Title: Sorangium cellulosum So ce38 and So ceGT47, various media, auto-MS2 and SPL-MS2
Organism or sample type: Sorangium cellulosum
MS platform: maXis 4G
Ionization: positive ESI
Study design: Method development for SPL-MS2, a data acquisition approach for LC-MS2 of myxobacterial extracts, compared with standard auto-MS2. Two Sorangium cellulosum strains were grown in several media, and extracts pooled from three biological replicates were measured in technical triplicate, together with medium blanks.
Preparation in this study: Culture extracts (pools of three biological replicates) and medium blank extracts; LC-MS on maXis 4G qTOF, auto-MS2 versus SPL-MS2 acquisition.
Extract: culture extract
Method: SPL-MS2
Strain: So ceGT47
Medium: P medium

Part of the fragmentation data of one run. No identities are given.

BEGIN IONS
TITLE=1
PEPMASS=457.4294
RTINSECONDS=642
165.130 21
169.103 21
179.107 21
183.118 29
187.147 28
196.124 32
197.132 32
199.148 37
209.132 33
223.147 44
227.111 20
227.146 25
231.175 28
237.164 22
239.178 43
249.161 21
257.191 21
258.196 24
307.172 22
327.196 34
341.214 25
343.188 21
368.291 23
378.229 32
395.319 24
420.284 25
438.299 84
439.285 100
END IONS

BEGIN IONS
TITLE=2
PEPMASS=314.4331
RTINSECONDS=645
217.199 100
296.260 99
END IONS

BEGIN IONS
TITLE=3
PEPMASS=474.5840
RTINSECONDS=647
159.116 18
173.133 13
185.133 14
197.132 12
199.149 12
206.119 9
209.131 9
211.148 9
213.163 9
224.128 16
269.154 13
287.163 12
304.190 13
314.211 11
332.221 34
333.221 8
342.207 13
360.216 33
361.217 8
368.294 31
378.226 11
394.309 35
395.314 10
420.289 21
438.299 51
439.302 20
456.310 100
457.312 48
END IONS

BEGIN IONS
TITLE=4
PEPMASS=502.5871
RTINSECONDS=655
160.097 100
185.130 7
199.148 9
202.108 22
213.131 8
215.143 8
233.117 7
255.178 8
272.186 9
293.192 8
336.218 11
350.231 9
378.265 42
406.257 18
484.341 17
485.343 9
END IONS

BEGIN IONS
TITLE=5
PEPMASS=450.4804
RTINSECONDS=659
198.050 4
233.191 5
235.205 5
278.247 16
279.249 3
298.274 4
299.275 3
309.242 100
310.245 25
316.282 4
325.321 18
326.326 3
327.329 4
END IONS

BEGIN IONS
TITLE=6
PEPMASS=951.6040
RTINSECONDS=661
160.096 5
309.239 5
432.248 3
450.258 8
502.351 100
503.355 33
504.357 10
END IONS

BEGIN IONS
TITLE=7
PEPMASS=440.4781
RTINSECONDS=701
243.232 10
268.264 6
299.258 100
300.261 22
END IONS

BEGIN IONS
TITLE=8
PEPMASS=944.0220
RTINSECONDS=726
216.062 4
325.273 100
326.276 29
327.279 4
337.273 41
338.277 16
452.275 3
466.292 34
467.295 7
468.298 3
478.292 27
479.296 8
480.296 4
END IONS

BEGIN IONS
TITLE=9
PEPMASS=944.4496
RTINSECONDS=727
325.273 100
326.277 25
327.279 5
337.273 39
338.277 10
466.291 26
467.295 7
478.291 20
479.296 7
END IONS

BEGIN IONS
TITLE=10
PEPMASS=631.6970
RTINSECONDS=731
222.095 12
250.125 100
251.129 18
252.121 8
268.137 7
278.120 28
279.125 12
296.134 12
314.153 6
318.184 5
320.133 6
332.215 5
340.170 9
396.198 8
411.086 5
424.191 9
442.203 27
460.213 8
461.214 8
494.038 5
502.307 7
551.220 5
560.320 10
578.327 10
596.338 13
597.342 16
604.337 6
614.349 17
END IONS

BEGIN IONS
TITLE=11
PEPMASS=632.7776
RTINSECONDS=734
222.094 14
249.119 4
250.126 100
251.129 16
252.123 5
262.126 4
278.121 32
279.123 5
296.131 5
320.133 4
396.197 8
414.209 6
424.193 12
442.204 17
443.208 5
460.214 14
461.216 5
478.223 5
542.305 5
560.318 8
561.320 4
578.329 11
579.330 4
596.339 24
597.342 10
598.345 3
614.349 17
615.351 6
END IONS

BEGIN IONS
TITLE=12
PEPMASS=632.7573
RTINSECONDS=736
222.095 12
249.116 5
250.126 100
251.128 16
252.123 7
278.120 32
296.131 7
304.138 4
311.201 4
320.131 6
354.188 5
396.197 10
414.209 7
424.194 11
442.203 16
443.207 4
460.214 14
461.217 6
542.303 4
560.319 10
561.320 6
578.329 14
579.331 5
596.340 24
597.341 8
598.340 4
614.348 16
615.350 7
END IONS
